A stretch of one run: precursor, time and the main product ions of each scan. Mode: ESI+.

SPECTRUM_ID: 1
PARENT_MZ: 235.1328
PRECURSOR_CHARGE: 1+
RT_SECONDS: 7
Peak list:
119.0854	17.12
147.1161	17.35
149.0228	49.55
151.0743	20.96
161.0958	18.72
171.1158	14.60
175.0748	19.08
175.1118	27.50
179.1063	41.59
189.0902	14.08
189.1268	22.45
193.1224	43.58
217.1209	23.90
235.1302	100.00

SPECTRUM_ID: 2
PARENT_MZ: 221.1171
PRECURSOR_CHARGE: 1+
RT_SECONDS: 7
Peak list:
121.0646	19.23
133.0644	15.41
133.1011	15.92
137.0593	24.10
147.0803	18.81
147.1166	17.92
149.0233	31.30
161.0952	39.23
161.1323	15.66
165.0551	30.76
175.1115	23.66
179.1061	37.40
203.1070	28.78
221.1143	100.00

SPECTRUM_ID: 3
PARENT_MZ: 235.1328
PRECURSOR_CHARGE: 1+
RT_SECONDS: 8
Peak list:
119.0855	13.57
149.0232	39.23
161.0959	19.18
171.1170	14.66
175.0753	15.51
175.1112	29.30
175.1484	16.04
179.0701	13.88
179.1059	33.94
189.0914	17.95
189.1273	22.86
193.1221	42.26
217.1218	26.52
235.1296	100.00

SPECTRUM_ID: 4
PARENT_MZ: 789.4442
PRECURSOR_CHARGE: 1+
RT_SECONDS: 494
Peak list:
122.0705	1.05
789.4449	100.00

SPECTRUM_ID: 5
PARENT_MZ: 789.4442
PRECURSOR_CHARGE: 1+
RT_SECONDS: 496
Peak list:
789.4452	100.00

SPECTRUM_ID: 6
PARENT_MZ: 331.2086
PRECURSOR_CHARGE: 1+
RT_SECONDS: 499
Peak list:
271.1081	0.52
331.2093	100.00

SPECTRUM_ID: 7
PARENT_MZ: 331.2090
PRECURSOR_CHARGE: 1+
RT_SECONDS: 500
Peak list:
271.1088	0.53
331.2094	100.00

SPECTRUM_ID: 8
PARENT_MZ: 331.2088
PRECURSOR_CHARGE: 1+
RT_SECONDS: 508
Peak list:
229.1821	0.86
331.2093	100.00

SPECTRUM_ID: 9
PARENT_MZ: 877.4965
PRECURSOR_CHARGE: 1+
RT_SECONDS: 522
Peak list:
877.4962	100.00

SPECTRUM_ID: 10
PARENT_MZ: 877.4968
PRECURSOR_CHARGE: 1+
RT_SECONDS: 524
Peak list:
122.0706	1.82
877.4966	100.00

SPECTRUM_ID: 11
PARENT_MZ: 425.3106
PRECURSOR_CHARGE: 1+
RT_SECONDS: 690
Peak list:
424.0490	34.99
424.1338	28.08
425.0515	100.00
425.1303	63.67
425.2037	74.56
425.2762	32.42

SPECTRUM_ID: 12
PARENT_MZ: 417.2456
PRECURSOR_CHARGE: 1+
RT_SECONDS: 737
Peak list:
345.1902	1.81
385.1588	1.07
417.2492	100.00

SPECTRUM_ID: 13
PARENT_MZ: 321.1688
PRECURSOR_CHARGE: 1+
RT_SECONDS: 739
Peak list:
167.0685	2.43
177.0888	5.94
187.1113	2.49
215.1057	3.27
215.1426	2.73
229.1214	3.04
243.1381	4.13
247.1319	2.31
261.1478	4.49
289.1433	2.46
321.1662	100.00

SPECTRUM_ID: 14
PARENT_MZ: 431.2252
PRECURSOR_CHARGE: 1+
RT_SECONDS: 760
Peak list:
359.2039	100.00
431.2220	44.82

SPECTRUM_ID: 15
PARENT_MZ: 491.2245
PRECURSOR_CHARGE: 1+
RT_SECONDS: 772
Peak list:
129.0519	22.47
269.0786	7.15
375.1410	89.31
491.2272	100.00

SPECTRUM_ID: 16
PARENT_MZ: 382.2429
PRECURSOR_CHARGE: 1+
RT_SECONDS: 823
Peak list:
73.0645	86.38
87.0438	14.83
145.0858	100.00

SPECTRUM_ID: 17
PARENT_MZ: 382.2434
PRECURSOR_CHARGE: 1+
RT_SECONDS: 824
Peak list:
73.0646	96.78
87.0438	13.24
145.0859	100.00

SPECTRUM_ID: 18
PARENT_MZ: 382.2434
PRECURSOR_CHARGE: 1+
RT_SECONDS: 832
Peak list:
73.0645	100.00
85.0644	3.71
87.0436	12.46
145.0857	97.80
382.2408	6.16

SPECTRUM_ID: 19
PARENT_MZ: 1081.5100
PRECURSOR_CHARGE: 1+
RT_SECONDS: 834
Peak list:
85.0276	4.21
115.0377	4.41
127.0378	4.96
133.0498	6.43
161.0699	4.32
205.0972	6.81
249.0854	3.93
549.3500	3.69
550.3511	5.11
551.3578	6.26
567.3630	70.90
568.3660	99.32
569.3688	100.00

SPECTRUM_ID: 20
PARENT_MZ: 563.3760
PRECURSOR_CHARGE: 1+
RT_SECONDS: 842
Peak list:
563.3040	11.05
563.3762	100.00

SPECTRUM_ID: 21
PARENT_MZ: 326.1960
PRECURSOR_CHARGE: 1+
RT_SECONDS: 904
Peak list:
266.1176	100.00

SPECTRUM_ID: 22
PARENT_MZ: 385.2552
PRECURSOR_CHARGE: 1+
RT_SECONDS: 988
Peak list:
95.0855	1.12
133.1010	1.27
149.0231	1.39
157.1014	1.14
161.0956	1.04
187.1119	1.64
201.0730	1.89
225.1269	1.05
239.1445	1.20
279.1751	1.06
283.1684	1.02
325.1816	1.94
339.2336	1.07
385.2559	100.00

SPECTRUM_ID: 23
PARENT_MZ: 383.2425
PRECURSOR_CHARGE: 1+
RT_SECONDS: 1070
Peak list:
382.0670	7.36
382.1188	8.82
383.0809	53.03
383.1275	100.00
383.1795	21.31
383.2269	18.31

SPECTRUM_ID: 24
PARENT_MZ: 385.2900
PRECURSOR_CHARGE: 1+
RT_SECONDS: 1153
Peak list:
109.1006	0.98
125.0958	1.20
133.1010	1.03
135.0807	1.04
157.1016	0.91
161.0962	0.83
217.1032	1.23
385.2922	100.00

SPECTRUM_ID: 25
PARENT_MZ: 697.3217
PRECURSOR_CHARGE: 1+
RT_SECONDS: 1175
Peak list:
623.2828	3.97
624.2934	11.05
625.2893	4.72
697.3219	100.00

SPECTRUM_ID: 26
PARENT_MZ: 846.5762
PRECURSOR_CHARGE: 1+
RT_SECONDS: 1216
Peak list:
73.0646	27.32
87.0437	16.85
145.0857	100.00

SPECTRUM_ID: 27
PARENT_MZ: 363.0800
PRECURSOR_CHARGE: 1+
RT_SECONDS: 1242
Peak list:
221.1312	0.78
236.1533	0.64
249.1254	0.88
264.1484	0.87
348.0533	3.29
360.8228	0.68
363.0767	100.00

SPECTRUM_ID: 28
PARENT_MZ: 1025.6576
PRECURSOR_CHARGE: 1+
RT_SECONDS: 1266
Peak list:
151.6152	2.98
206.4752	4.70
1017.9516	3.02
1025.6571	100.00

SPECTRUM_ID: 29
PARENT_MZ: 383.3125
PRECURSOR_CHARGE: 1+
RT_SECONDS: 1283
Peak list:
380.8701	0.55
383.3130	100.00

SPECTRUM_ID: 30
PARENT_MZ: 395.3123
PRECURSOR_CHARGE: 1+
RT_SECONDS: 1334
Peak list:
64.9797	1.63
107.9381	1.94
111.8560	1.73
129.9464	1.82
146.0544	1.99
157.0684	2.07
158.9481	1.60
167.9122	1.69
264.8211	2.54
330.8888	1.71
337.1636	2.00
383.9995	12.13
385.0011	4.18
395.3123	100.00

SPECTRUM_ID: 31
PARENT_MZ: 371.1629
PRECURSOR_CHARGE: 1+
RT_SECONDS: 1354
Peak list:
64.9736	5.91
70.0842	5.09
75.9003	4.59
89.0594	12.45
133.0855	7.92
172.0718	5.61
227.7916	5.27
255.0835	10.34
261.0903	5.61
346.0057	5.50
359.9991	15.27
371.1676	100.00

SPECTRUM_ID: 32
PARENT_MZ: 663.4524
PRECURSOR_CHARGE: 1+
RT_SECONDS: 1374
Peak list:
327.0765	3.59
383.1407	26.15
439.2028	83.89
495.2653	100.00
551.3275	5.87

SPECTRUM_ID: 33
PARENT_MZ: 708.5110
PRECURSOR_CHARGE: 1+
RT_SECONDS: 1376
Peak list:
227.2008	3.80
383.1404	6.32
439.2028	35.52
495.2655	100.00
551.3276	23.11

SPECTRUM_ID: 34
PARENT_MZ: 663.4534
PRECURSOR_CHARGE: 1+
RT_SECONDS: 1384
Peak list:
327.0777	4.03
383.1404	28.39
439.2030	79.00
495.2656	100.00
551.3281	7.14

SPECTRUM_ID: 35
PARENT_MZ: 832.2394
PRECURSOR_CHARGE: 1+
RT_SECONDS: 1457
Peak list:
91.0570	33.23
149.0445	23.35
167.0551	50.78
221.0838	12.35
225.0426	31.59
239.0945	60.84
268.9791	13.02
285.0095	43.53
299.0614	100.00
303.0201	24.34
344.9761	29.35
355.0698	30.88
359.0282	46.48
418.9951	14.36

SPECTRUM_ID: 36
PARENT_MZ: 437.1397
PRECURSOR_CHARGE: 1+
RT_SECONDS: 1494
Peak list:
191.0364	45.70
203.0361	24.33
205.0519	66.02
207.0313	32.57
232.0756	30.98
233.0833	70.75
246.0913	65.23
247.0987	48.80
260.1061	25.71
273.1152	23.95
311.1508	29.27
334.1671	100.00
414.1229	40.09
432.1345	77.34

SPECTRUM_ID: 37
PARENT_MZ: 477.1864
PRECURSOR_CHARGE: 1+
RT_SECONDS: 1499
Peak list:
175.0252	6.69
197.8583	6.33
199.9868	6.69
223.2708	10.08
228.2525	6.85
309.1255	10.28
381.2070	6.79
407.1172	11.30
409.1069	13.37
411.1282	38.40
431.1552	31.59
449.1648	100.00
454.1664	22.89
472.1768	13.60

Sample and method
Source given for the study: environmental samples
MS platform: Q Exactive
Preparation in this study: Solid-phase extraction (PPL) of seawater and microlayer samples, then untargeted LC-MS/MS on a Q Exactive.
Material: dissolved organic matter
Extract: solid-phase extraction (PPL)
Setting: seaspray mesocosm
Data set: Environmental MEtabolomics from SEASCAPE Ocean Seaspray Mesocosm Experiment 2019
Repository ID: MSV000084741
